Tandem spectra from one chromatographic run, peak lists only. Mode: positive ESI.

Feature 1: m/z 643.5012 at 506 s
131.1105(84%)
233.1756(45%)
255.1537(40%)
356.7770(40%)
388.2037(47%)
426.2393(43%)
553.3727(52%)
554.3730(50%)
570.3266(40%)
587.3718(41%)
634.9300(40%)
634.9822(78%)
635.4695(41%)
637.9508(100%)

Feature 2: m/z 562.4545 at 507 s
173.1524(33%)
247.0468(21%)
289.2409(15%)
309.2055(14%)
539.9072(19%)
550.8773(41%)
551.3796(24%)
553.9290(43%)
554.4292(25%)
558.8919(41%)
559.3906(100%)
559.8673(65%)
560.3610(68%)
560.8652(41%)

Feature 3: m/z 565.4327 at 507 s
173.1522(20%)
175.1336(14%)
233.1747(20%)
539.9111(14%)
553.9302(29%)
554.4290(28%)
554.9293(25%)
555.4272(12%)
561.8683(22%)
562.3693(22%)
562.4428(73%)
562.8718(19%)
562.9452(84%)
563.4432(100%)

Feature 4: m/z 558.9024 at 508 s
115.1101(17%)
117.0907(20%)
173.1539(45%)
191.0187(27%)
249.0598(29%)
289.2308(18%)
309.2075(18%)
338.2252(24%)
365.1472(20%)
550.3767(100%)
550.8824(69%)
551.3819(35%)
551.8792(21%)
553.9260(25%)

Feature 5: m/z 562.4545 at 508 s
115.1117(30%)
173.1531(39%)
231.1942(43%)
550.3767(33%)
550.8771(30%)
551.8805(36%)
553.9283(52%)
554.4324(38%)
554.9282(29%)
558.8894(58%)
559.3646(100%)
559.8694(64%)
560.3571(94%)
560.8598(40%)

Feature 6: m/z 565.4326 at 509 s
115.1109(14%)
173.1530(26%)
175.1322(13%)
231.1945(17%)
539.9089(19%)
553.9281(20%)
554.4326(28%)
561.8705(23%)
562.3704(22%)
562.4424(100%)
562.8726(13%)
562.9438(98%)
563.3784(15%)
563.4454(35%)

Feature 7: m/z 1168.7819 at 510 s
553.3854(6%)
1083.6630(4%)
1083.7726(100%)
1084.7766(58%)
1085.7841(29%)
1086.7904(7%)
1099.7460(5%)
1100.7194(5%)
1121.7025(5%)

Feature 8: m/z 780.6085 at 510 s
115.1101(68%)
117.0918(100%)
173.1535(86%)
174.1554(40%)
231.1961(40%)
233.1736(89%)
313.1961(44%)
553.3821(67%)
553.8861(49%)
734.8883(40%)
772.0961(56%)
772.5783(54%)
773.0668(51%)
777.6372(49%)

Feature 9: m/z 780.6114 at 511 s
115.1123(64%)
117.0891(31%)
159.1398(17%)
173.1510(100%)
175.1341(26%)
231.1951(25%)
233.1723(28%)
291.2177(17%)
429.2824(22%)
482.3646(14%)
723.5049(15%)
772.0898(18%)
774.5620(18%)
775.0423(16%)

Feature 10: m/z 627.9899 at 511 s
157.1202(48%)
291.2172(24%)
331.2454(23%)
553.3797(67%)
553.8833(24%)
618.9606(76%)
619.4593(33%)
619.7858(39%)
619.9588(38%)
624.7947(53%)
625.1284(100%)
625.4667(49%)
625.8010(26%)
626.4561(29%)

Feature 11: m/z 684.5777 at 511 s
116.1144(53%)
125.0952(47%)
158.1257(49%)
199.9948(47%)
221.1344(53%)
229.1744(47%)
262.1880(51%)
283.2963(49%)
310.1843(47%)
554.3747(72%)
598.3990(47%)
667.5326(100%)
668.5320(85%)
682.9835(47%)

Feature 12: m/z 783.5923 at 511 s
115.1121(11%)
117.0908(8%)
173.1534(11%)
174.1564(4%)
175.1319(6%)
184.0726(5%)
233.1778(5%)
311.2207(5%)
772.0821(4%)
780.5945(100%)
781.0950(92%)
781.5974(43%)

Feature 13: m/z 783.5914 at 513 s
117.0905(6%)
173.1526(9%)
231.1953(4%)
780.5943(75%)
781.0967(100%)
781.5958(46%)

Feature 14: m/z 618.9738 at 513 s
115.1108(43%)
117.0909(75%)
157.1217(80%)
173.1529(100%)
175.1315(49%)
215.1647(60%)
231.1961(41%)
233.1744(87%)
269.7201(39%)
290.7244(41%)
298.7401(33%)
319.7419(28%)
327.7613(31%)
617.4666(66%)

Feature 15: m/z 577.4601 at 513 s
115.1106(20%)
117.0915(23%)
173.1535(46%)
231.1960(28%)
233.1725(25%)
243.1756(18%)
269.7196(16%)
289.2357(18%)
298.7383(25%)
327.7610(15%)
568.9332(100%)
569.4344(60%)
569.9327(26%)
571.4128(18%)

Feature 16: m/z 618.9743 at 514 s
115.1097(44%)
117.0912(39%)
157.1223(81%)
173.1527(66%)
175.1312(26%)
215.1631(49%)
231.1931(35%)
233.1741(60%)
269.7187(40%)
273.2047(26%)
290.7226(68%)
298.7407(30%)
405.3257(27%)
617.4622(100%)

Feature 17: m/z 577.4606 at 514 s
115.1110(21%)
117.0911(25%)
173.1538(42%)
231.1961(16%)
233.1741(21%)
269.7193(27%)
298.7396(20%)
327.7586(16%)
568.9351(100%)
569.4357(66%)
569.9393(25%)
570.4363(12%)
571.4099(24%)
571.9116(26%)

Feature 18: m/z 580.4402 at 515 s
115.1112(12%)
117.0900(11%)
173.1529(21%)
231.1951(11%)
233.1727(15%)
269.7182(11%)
568.9338(43%)
569.4345(40%)
569.9352(17%)
571.4125(19%)
571.9135(14%)
577.4469(75%)
577.9479(100%)
578.4506(46%)

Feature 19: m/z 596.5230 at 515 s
97.1021(7%)
117.0893(8%)
133.0840(18%)
177.1111(18%)
239.1527(10%)
265.1646(7%)
298.3144(10%)
327.2021(11%)
341.3410(12%)
385.3656(8%)
563.4980(8%)
579.4831(100%)
580.4863(26%)
581.4859(7%)

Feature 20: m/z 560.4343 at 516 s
115.1112(47%)
117.0913(56%)
173.1536(96%)
175.1340(71%)
231.1942(48%)
233.1742(50%)
289.2359(20%)
291.2157(43%)
349.2595(25%)
407.2988(21%)
408.3005(16%)
523.3873(23%)
557.4360(100%)
558.4383(48%)

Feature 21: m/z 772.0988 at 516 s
115.1121(54%)
117.0910(34%)
159.1380(15%)
173.1536(100%)
175.1328(26%)
231.1949(52%)
233.1719(33%)
269.7172(25%)
289.2350(21%)
291.2134(14%)
298.7385(17%)
327.7583(18%)
347.2797(20%)
356.7806(21%)

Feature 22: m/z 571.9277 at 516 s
115.1118(41%)
117.0908(28%)
173.1536(100%)
175.1328(32%)
214.1554(27%)
231.1951(43%)
233.1747(31%)
243.1756(26%)
269.7198(29%)
298.7400(28%)
299.2412(26%)
568.9331(56%)
569.4354(75%)
569.9360(50%)

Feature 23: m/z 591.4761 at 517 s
173.1528(40%)
272.1970(20%)
580.9011(20%)
582.9504(37%)
583.4521(48%)
583.9501(27%)
587.9094(39%)
588.0922(32%)
588.4110(79%)
588.7495(23%)
588.9125(100%)
589.4049(74%)
589.7344(25%)
589.8798(30%)

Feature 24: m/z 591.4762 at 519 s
115.1122(24%)
173.1521(82%)
231.1953(27%)
347.2750(22%)
579.4080(27%)
579.9008(34%)
582.9453(66%)
583.4507(41%)
583.9496(37%)
587.9121(93%)
588.4096(100%)
588.9053(75%)
589.3860(97%)
589.8777(60%)

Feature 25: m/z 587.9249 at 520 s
115.1113(39%)
117.0904(18%)
173.1534(100%)
231.1942(48%)
251.1613(28%)
280.1843(33%)
309.2060(28%)
338.2258(20%)
579.3973(89%)
579.9012(63%)
580.4023(31%)
582.9501(66%)
583.4486(19%)
584.4103(30%)

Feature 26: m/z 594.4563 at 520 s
115.1108(11%)
117.0901(7%)
173.1512(10%)
568.9355(9%)
569.4349(8%)
582.9465(7%)
583.4512(10%)
583.9562(10%)
590.8872(31%)
591.3914(20%)
591.4615(91%)
591.8867(13%)
591.9633(100%)
592.4647(52%)

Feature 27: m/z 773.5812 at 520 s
115.1119(47%)
117.0900(39%)
173.1526(100%)
175.1325(31%)
214.1543(37%)
231.1955(39%)
233.1735(42%)
241.1987(25%)
269.7177(29%)
289.2366(32%)
291.2163(21%)
298.7393(31%)
327.7588(23%)
347.2762(26%)

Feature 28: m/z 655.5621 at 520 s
117.0891(19%)
121.1004(13%)
233.1720(15%)
337.2732(51%)
338.2764(22%)
339.2877(100%)
340.2944(23%)
582.4058(16%)
583.3930(16%)
601.5184(84%)
602.5233(30%)
619.5294(54%)
620.5289(29%)
637.5369(13%)

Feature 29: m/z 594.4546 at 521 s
115.1112(6%)
117.0910(8%)
173.1532(13%)
231.1944(11%)
568.9280(10%)
569.4389(8%)
571.4099(6%)
582.9517(21%)
583.4492(17%)
590.8892(14%)
591.3882(14%)
591.4633(93%)
591.9644(100%)
592.4661(53%)

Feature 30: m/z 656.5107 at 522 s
157.1222(44%)
337.2741(59%)
338.2757(28%)
339.2890(96%)
340.2887(26%)
582.4052(33%)
582.9028(32%)
601.5191(100%)
602.5197(38%)
619.5263(72%)
620.5345(44%)
637.5385(50%)
638.5456(32%)
647.9794(23%)

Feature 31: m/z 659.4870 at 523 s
157.1211(20%)
273.2023(12%)
339.2851(12%)
439.2077(15%)
495.2662(20%)
582.4047(24%)
582.9061(12%)
583.4044(12%)
620.5358(13%)
647.9821(29%)
648.4800(12%)
656.4943(100%)
656.9961(89%)
657.4944(65%)

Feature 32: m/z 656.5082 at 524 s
115.0743(30%)
157.1202(43%)
215.1658(32%)
233.1736(33%)
261.7048(32%)
582.3978(100%)
582.9062(69%)
583.3990(30%)
619.5199(19%)
647.9795(75%)
648.9847(51%)
650.9688(20%)
653.9586(32%)
654.4686(43%)

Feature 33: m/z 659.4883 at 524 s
115.0744(9%)
157.1231(23%)
175.1348(10%)
215.1668(10%)
495.2637(17%)
551.3273(12%)
582.4064(13%)
582.9038(9%)
583.3992(9%)
647.9793(21%)
648.4844(13%)
656.4934(100%)
656.9966(82%)
657.4953(53%)

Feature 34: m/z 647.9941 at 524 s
99.0817(24%)
157.1218(89%)
215.1622(42%)
233.1722(100%)
262.2014(25%)
264.1779(27%)
273.2038(43%)
290.7244(26%)
349.2625(30%)
464.3664(24%)
582.4014(71%)
582.9003(69%)
644.9543(34%)
645.4411(24%)

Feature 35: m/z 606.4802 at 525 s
115.1112(24%)
117.0908(49%)
173.1527(59%)
175.1334(39%)
203.1694(22%)
231.1939(32%)
232.1863(20%)
233.1743(58%)
234.1790(21%)
291.2151(21%)
597.9560(100%)
598.4562(91%)
598.9553(27%)
600.9321(20%)

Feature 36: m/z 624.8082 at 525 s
115.1115(31%)
117.0908(30%)
173.1525(45%)
233.1745(33%)
243.1744(22%)
301.2151(20%)
617.4680(59%)
617.8018(100%)
618.1335(54%)
619.1201(51%)
619.4551(49%)
619.7874(31%)
621.4332(19%)
623.1424(96%)

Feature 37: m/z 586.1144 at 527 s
115.1119(13%)
173.1530(21%)
175.1326(14%)
233.1733(14%)
578.7764(13%)
579.1082(15%)
580.4250(21%)
580.7615(38%)
581.0954(13%)
582.4035(48%)
582.9028(100%)
583.4057(59%)
583.9055(23%)
584.4496(15%)

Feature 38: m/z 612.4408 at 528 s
115.1110(4%)
173.1530(8%)
214.1551(4%)
243.1753(4%)
272.1955(5%)
600.4315(9%)
600.9323(9%)
608.9454(79%)
609.4482(100%)
609.9493(55%)
610.4506(22%)

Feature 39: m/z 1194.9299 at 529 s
115.1138(37%)
117.0873(49%)
173.1539(100%)
175.1301(34%)
215.1623(21%)
231.1981(22%)
233.1706(22%)
249.2055(20%)
289.2430(48%)
606.9648(23%)
611.4204(21%)
787.0370(22%)
1177.8745(25%)
1178.8755(37%)

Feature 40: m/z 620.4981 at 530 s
115.1116(42%)
117.0898(31%)
173.1529(57%)
231.1957(27%)
233.1746(33%)
611.9691(51%)
612.4736(24%)
616.9338(43%)
617.4343(100%)
617.8049(47%)
617.9358(50%)
618.1334(39%)
618.4351(44%)
618.8995(20%)

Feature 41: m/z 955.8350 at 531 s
111.1171(14%)
339.2919(22%)
493.3927(14%)
601.5200(22%)
603.5362(28%)
604.5374(26%)
619.5273(100%)
620.5289(54%)
621.5333(31%)
637.5352(18%)
883.7692(19%)
901.7932(37%)
919.8109(22%)
937.7964(19%)

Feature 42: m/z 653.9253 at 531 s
233.1707(15%)
339.2908(14%)
603.5331(23%)
604.5396(17%)
611.4240(100%)
611.9236(64%)
612.4326(32%)
621.5535(21%)
626.9117(14%)
627.4070(14%)
628.3890(27%)
628.8981(40%)
651.3775(14%)
651.9791(32%)

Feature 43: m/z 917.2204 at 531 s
115.1125(39%)
117.0917(39%)
173.1550(100%)
174.1571(19%)
175.1339(36%)
176.1357(18%)
231.1951(57%)
233.1760(24%)
259.1741(23%)
289.2324(32%)
291.2159(16%)
330.2475(19%)
347.2782(25%)
474.3641(17%)

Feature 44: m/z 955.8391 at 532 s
107.0851(15%)
339.2928(20%)
601.5180(38%)
603.5353(37%)
619.5294(100%)
620.5342(17%)
621.5361(13%)
637.5385(14%)
872.6176(12%)
873.0999(15%)
902.7786(13%)
919.8121(22%)
937.7997(22%)
955.8362(20%)

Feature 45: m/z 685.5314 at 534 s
115.1139(17%)
157.1227(24%)
173.1556(18%)
233.1730(16%)
261.7053(17%)
611.4208(100%)
611.9268(52%)
612.4261(27%)
612.9376(16%)
648.3994(17%)
677.0016(27%)
682.8857(15%)
682.9943(22%)
683.4893(24%)

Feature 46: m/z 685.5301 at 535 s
117.0900(27%)
157.1206(95%)
233.1717(30%)
291.2220(24%)
611.4245(62%)
611.9232(85%)
612.9178(46%)
676.9976(100%)
677.5091(60%)
678.0020(33%)
679.4708(23%)
681.8765(23%)
682.9759(48%)
683.9905(24%)

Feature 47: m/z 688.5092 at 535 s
117.0896(7%)
157.1230(14%)
215.1617(5%)
608.9448(6%)
611.4239(16%)
611.9272(29%)
612.4181(6%)
677.0000(15%)
677.5059(22%)
678.0012(6%)
679.4834(6%)
685.5140(100%)
686.0166(77%)
686.5212(56%)

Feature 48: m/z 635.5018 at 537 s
115.1113(33%)
117.0908(30%)
173.1526(33%)
175.1328(21%)
231.1939(31%)
233.1737(30%)
269.7198(23%)
298.7368(22%)
626.9763(100%)
627.4744(71%)
627.9758(42%)
629.9567(28%)
632.1007(30%)
632.4320(22%)

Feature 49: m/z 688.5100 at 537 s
115.0758(8%)
117.0904(6%)
157.1209(16%)
233.1767(6%)
290.7247(5%)
429.2810(6%)
611.4214(12%)
677.0007(14%)
677.5034(10%)
678.0007(6%)
679.4814(6%)
685.5139(92%)
686.0162(100%)
686.5163(38%)

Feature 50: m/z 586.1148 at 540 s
115.1105(53%)
117.0903(53%)
173.1531(77%)
231.1944(44%)
233.1751(50%)
272.1971(34%)
291.2169(45%)
578.7736(43%)
579.4444(41%)
580.4246(100%)
580.7579(79%)
581.0897(50%)
582.9026(38%)
584.4470(59%)

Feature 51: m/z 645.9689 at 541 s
115.1112(40%)
173.1553(49%)
231.1930(17%)
251.1654(14%)
627.4731(16%)
637.4379(45%)
637.9496(31%)
638.4423(30%)
640.9940(48%)
641.4936(34%)
641.9517(62%)
642.4492(100%)
642.9500(32%)
643.4630(19%)

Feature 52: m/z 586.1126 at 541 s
117.0898(85%)
173.1521(68%)
175.1319(42%)
233.1753(34%)
234.1781(31%)
301.2162(40%)
578.7715(45%)
579.1069(36%)
579.4387(35%)
580.4245(86%)
580.7567(100%)
581.0921(46%)
581.4252(41%)
584.4481(53%)

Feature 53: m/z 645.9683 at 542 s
115.1104(52%)
117.0908(33%)
173.1535(61%)
231.1945(19%)
280.1842(20%)
290.2385(20%)
637.4379(53%)
637.9424(43%)
638.4410(26%)
640.9931(45%)
641.4927(15%)
641.9515(59%)
642.4515(100%)
642.9532(23%)

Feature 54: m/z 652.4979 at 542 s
173.1530(6%)
627.4769(4%)
640.9906(5%)
642.0019(4%)
648.4341(5%)
648.9332(11%)
649.4308(10%)
649.5049(100%)
649.9358(5%)
650.0074(65%)
650.5079(54%)

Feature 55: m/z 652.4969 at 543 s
173.1524(6%)
231.1942(4%)
626.9746(5%)
627.4833(5%)
640.9917(7%)
641.4934(6%)
648.9296(14%)
649.4316(12%)
649.5037(100%)
649.9332(7%)
650.0058(78%)
650.5075(46%)

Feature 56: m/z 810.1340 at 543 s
115.1104(38%)
117.0895(15%)
173.1521(47%)
175.1299(15%)
184.0737(17%)
231.1908(23%)
233.1727(21%)
640.4426(100%)
640.9432(31%)
641.4529(43%)
641.9519(20%)
795.5415(20%)
801.6041(15%)
806.3950(15%)

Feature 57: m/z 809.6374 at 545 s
115.1129(41%)
117.0905(44%)
157.1208(27%)
173.1539(100%)
174.1562(27%)
175.1326(31%)
184.0691(48%)
231.1958(27%)
232.1968(33%)
233.1736(43%)
283.2592(26%)
311.2249(35%)
640.4445(41%)
640.9421(92%)

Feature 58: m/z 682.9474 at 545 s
231.1973(8%)
627.4713(7%)
640.4435(77%)
640.9449(100%)
641.4471(28%)
641.9481(17%)
648.4370(13%)
649.4268(8%)
656.9309(10%)
657.4146(16%)
657.9221(14%)
658.4183(21%)
658.9018(11%)
680.4172(7%)

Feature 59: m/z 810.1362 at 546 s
115.1100(47%)
117.0920(52%)
173.1534(100%)
175.1302(35%)
197.1231(15%)
231.1952(47%)
233.1743(19%)
289.2398(17%)
313.2000(28%)
597.4650(15%)
639.4339(20%)
640.4418(50%)
640.9457(43%)
802.1113(23%)

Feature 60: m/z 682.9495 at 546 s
173.1507(8%)
640.4455(80%)
640.9435(100%)
641.4470(47%)
641.9413(11%)
642.4355(9%)
648.4379(12%)
655.9288(8%)
656.4333(24%)
657.4172(9%)
657.9176(9%)
658.9107(11%)
680.4969(8%)
681.4112(8%)

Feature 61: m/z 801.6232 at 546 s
115.1112(100%)
142.9623(36%)
173.1515(65%)
231.1929(37%)
233.1731(49%)
298.7417(39%)
327.7560(51%)
385.7977(69%)
463.3630(34%)
638.4697(35%)
640.4470(91%)
640.9457(83%)
641.4406(66%)
658.4017(35%)

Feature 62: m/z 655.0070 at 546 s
115.1100(5%)
626.9747(9%)
627.4785(10%)
629.4479(5%)
651.0071(5%)
651.5123(7%)
651.9822(100%)
652.4842(87%)
652.9851(47%)
653.4869(20%)

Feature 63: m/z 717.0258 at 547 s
157.1230(19%)
173.1557(12%)
637.9548(19%)
638.4698(24%)
640.4402(100%)
640.9468(63%)
641.9412(31%)
648.4415(18%)
649.4401(13%)
657.9290(12%)
706.0206(17%)
706.5226(15%)
714.5352(87%)
715.0360(89%)

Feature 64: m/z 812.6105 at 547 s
115.1119(7%)
117.0906(11%)
173.1509(17%)
231.1953(8%)
233.1739(7%)
640.4395(9%)
640.9461(11%)
641.4506(5%)
801.0941(4%)
809.6124(94%)
810.1170(100%)
810.6180(71%)

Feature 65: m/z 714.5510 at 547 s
117.0919(15%)
157.1241(17%)
215.1641(19%)
261.7082(17%)
640.4421(80%)
640.9437(100%)
641.4489(41%)
648.4285(19%)
706.5245(18%)
710.9062(22%)
711.9115(18%)
712.0079(28%)
712.5140(19%)
712.9100(20%)

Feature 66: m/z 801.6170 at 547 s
115.1107(67%)
116.1138(28%)
117.0911(35%)
173.1532(100%)
231.1958(56%)
233.1743(44%)
269.7171(55%)
270.2191(32%)
298.7423(40%)
347.2719(31%)
365.7813(33%)
640.4392(55%)
640.9430(75%)
641.4503(47%)

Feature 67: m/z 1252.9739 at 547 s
173.1517(71%)
231.1963(57%)
625.7742(86%)
640.4492(75%)
738.4429(68%)
1235.9111(100%)

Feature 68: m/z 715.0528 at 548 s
117.0897(18%)
157.1228(38%)
273.2082(19%)
635.4884(18%)
637.9755(39%)
640.4448(72%)
640.9460(100%)
641.4504(50%)
649.9512(18%)
658.4145(22%)
712.4139(21%)
712.5104(25%)
713.0076(22%)
713.4130(20%)

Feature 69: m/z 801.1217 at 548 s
115.1116(100%)
117.0921(93%)
173.1536(88%)
175.1329(45%)
231.1938(88%)
233.1747(54%)
269.7167(42%)
272.7023(34%)
289.2351(54%)
298.7419(61%)
414.8235(36%)
640.4434(74%)
640.9434(93%)
641.4604(43%)

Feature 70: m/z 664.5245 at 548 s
115.1116(53%)
117.0901(60%)
173.1519(56%)
327.7553(48%)
626.9794(57%)
627.4789(36%)
629.4545(34%)
640.4453(44%)
655.9988(100%)
656.4979(67%)
657.4966(59%)
658.4722(38%)
658.8056(77%)
662.4689(34%)

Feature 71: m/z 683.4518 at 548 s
625.4020(6%)
626.9841(6%)
640.4418(100%)
640.9437(66%)
641.4538(25%)
641.9512(11%)
643.4658(5%)
648.4299(12%)
648.9263(6%)
657.4029(12%)
657.9146(6%)
658.4127(6%)
680.5215(7%)
681.4785(8%)

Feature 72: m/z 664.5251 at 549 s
115.1115(30%)
117.0897(83%)
173.1530(74%)
174.1561(31%)
175.1335(22%)
231.1941(21%)
233.1717(38%)
269.7186(19%)
298.7381(23%)
627.4767(19%)
655.9982(100%)
656.4942(67%)
657.0022(24%)
658.4786(34%)

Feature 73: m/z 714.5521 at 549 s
115.1113(20%)
117.0910(21%)
157.1216(47%)
175.1336(35%)
213.1117(18%)
215.1650(29%)
233.1761(40%)
441.3192(22%)
640.4453(69%)
640.9435(100%)
641.4447(39%)
706.0142(23%)
711.5305(18%)
712.0077(56%)

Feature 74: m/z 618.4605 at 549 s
115.1115(38%)
117.0907(26%)
173.1533(100%)
174.1558(13%)
175.1328(31%)
231.1950(35%)
232.1867(9%)
233.1737(37%)
269.7203(10%)
289.2351(14%)
291.2174(22%)
349.2577(14%)
407.3005(15%)
523.3809(10%)

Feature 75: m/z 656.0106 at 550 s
115.1114(36%)
117.0905(61%)
173.1526(100%)
174.1520(21%)
231.1961(56%)
233.1736(32%)
269.7191(21%)
289.2413(19%)
291.2162(21%)
298.7386(24%)
327.7631(24%)
627.4766(31%)
652.4824(64%)
652.9851(45%)

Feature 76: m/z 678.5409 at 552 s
173.1532(27%)
283.2637(14%)
365.1405(13%)
495.2646(14%)
640.9489(17%)
663.4562(19%)
664.4485(14%)
670.0085(22%)
674.9734(76%)
675.4754(100%)
675.9749(49%)
676.4791(37%)
676.6050(17%)
676.9802(15%)

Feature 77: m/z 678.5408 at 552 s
115.1116(12%)
117.0896(13%)
173.1537(26%)
551.3275(26%)
640.9449(15%)
641.4430(17%)
663.4500(32%)
670.0582(12%)
671.0089(13%)
674.9731(75%)
675.4759(100%)
675.9731(90%)
676.4775(42%)
676.5317(15%)

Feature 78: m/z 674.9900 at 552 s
115.1109(24%)
117.0910(16%)
173.1496(24%)
640.4474(26%)
640.9454(24%)
666.4667(36%)
666.9636(26%)
667.4605(15%)
670.0176(18%)
670.5128(22%)
670.9683(69%)
671.4711(100%)
671.9704(35%)
672.4895(19%)

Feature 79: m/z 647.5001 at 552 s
115.1101(31%)
117.0901(43%)
173.1536(100%)
174.1558(25%)
175.1324(38%)
231.1941(72%)
233.1741(53%)
289.2353(32%)
291.2170(32%)
349.2571(21%)
465.3430(26%)
523.3825(16%)
644.4828(14%)
645.9519(53%)

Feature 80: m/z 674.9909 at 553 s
115.1109(17%)
117.0905(22%)
159.1398(14%)
173.1528(39%)
231.1969(17%)
655.9962(12%)
666.4640(31%)
666.9621(28%)
667.4620(14%)
670.4714(16%)
670.9715(61%)
671.4730(100%)
671.9769(43%)
672.4809(12%)

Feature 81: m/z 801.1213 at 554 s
115.1116(26%)
117.0902(20%)
173.1532(100%)
174.1551(14%)
175.1320(26%)
231.1946(48%)
232.1965(10%)
233.1750(13%)
269.7173(14%)
289.2350(14%)
298.7394(14%)
299.2449(9%)
327.7596(12%)
385.8003(12%)

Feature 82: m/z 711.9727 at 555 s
103.0784(6%)
117.0899(7%)
242.0598(7%)
669.4637(100%)
669.9667(51%)
670.4689(22%)
670.9602(6%)
671.0477(6%)
671.4763(10%)
686.4337(10%)
686.9283(6%)
687.4445(11%)
709.5267(11%)
710.0132(6%)

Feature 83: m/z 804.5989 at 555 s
115.1111(44%)
117.0907(36%)
173.1537(100%)
174.1560(17%)
175.1325(21%)
231.1952(35%)
233.1752(26%)
269.7186(24%)
298.7388(19%)
801.1024(66%)
801.6029(88%)
802.1041(74%)
802.6006(38%)
804.5915(20%)

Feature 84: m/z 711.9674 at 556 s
175.1301(8%)
233.1766(8%)
669.4641(100%)
669.9667(83%)
670.4653(42%)
670.9677(19%)
671.4637(6%)
677.4505(8%)
684.9545(8%)
686.4485(12%)
686.9323(10%)
687.4413(8%)
708.4376(6%)
710.4217(7%)

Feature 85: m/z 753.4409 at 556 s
669.4665(100%)
669.9672(62%)
670.4675(28%)
670.9679(13%)

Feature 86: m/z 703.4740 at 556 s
117.0912(8%)
656.9948(6%)
669.4662(100%)
669.9675(71%)
670.4707(44%)
670.9705(14%)
671.4803(7%)
683.9603(8%)
684.4581(11%)
684.9517(6%)
700.5266(15%)
701.0233(18%)
701.5296(10%)
703.4673(11%)

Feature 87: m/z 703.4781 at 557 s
233.1765(8%)
656.4952(10%)
656.9926(9%)
658.4733(7%)
669.4642(100%)
669.9668(71%)
670.4684(30%)
670.9648(8%)
671.5102(7%)
683.9532(20%)
684.4513(7%)
700.8828(10%)
701.0189(11%)
701.5264(14%)

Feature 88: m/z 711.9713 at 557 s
652.4420(7%)
656.4955(9%)
669.4632(100%)
669.9666(51%)
670.4689(26%)
670.9673(14%)
671.4713(7%)
677.9589(6%)
685.4574(9%)
686.4257(16%)
686.9274(8%)
687.4471(7%)
687.9223(6%)
688.4489(7%)

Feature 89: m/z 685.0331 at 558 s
117.0918(7%)
173.1512(8%)
203.1673(7%)
233.1747(5%)
655.9891(26%)
656.4949(18%)
656.9984(9%)
657.5007(5%)
658.4810(8%)
681.0017(31%)
681.5024(100%)
682.0081(67%)
682.5059(22%)
683.0018(13%)

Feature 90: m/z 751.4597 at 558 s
666.9881(16%)
667.4871(10%)
667.9848(9%)
668.4952(4%)
669.4645(100%)
669.9666(91%)
670.4684(30%)
670.9747(12%)
677.4494(5%)
748.2235(4%)
748.5222(7%)
748.8951(6%)
749.5122(6%)
749.9161(4%)

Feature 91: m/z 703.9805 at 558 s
115.1101(18%)
173.1520(14%)
233.1156(10%)
233.1721(10%)
247.1818(10%)
669.4636(100%)
669.9684(44%)
670.4747(34%)
670.9613(13%)
671.4593(11%)
675.4476(11%)
683.9479(20%)
684.4600(18%)
684.9482(18%)

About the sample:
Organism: Homo sapiens
Acquired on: maXis
Study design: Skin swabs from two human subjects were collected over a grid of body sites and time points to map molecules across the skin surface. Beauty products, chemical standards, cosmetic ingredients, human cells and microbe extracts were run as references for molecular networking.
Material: skin swab
Title: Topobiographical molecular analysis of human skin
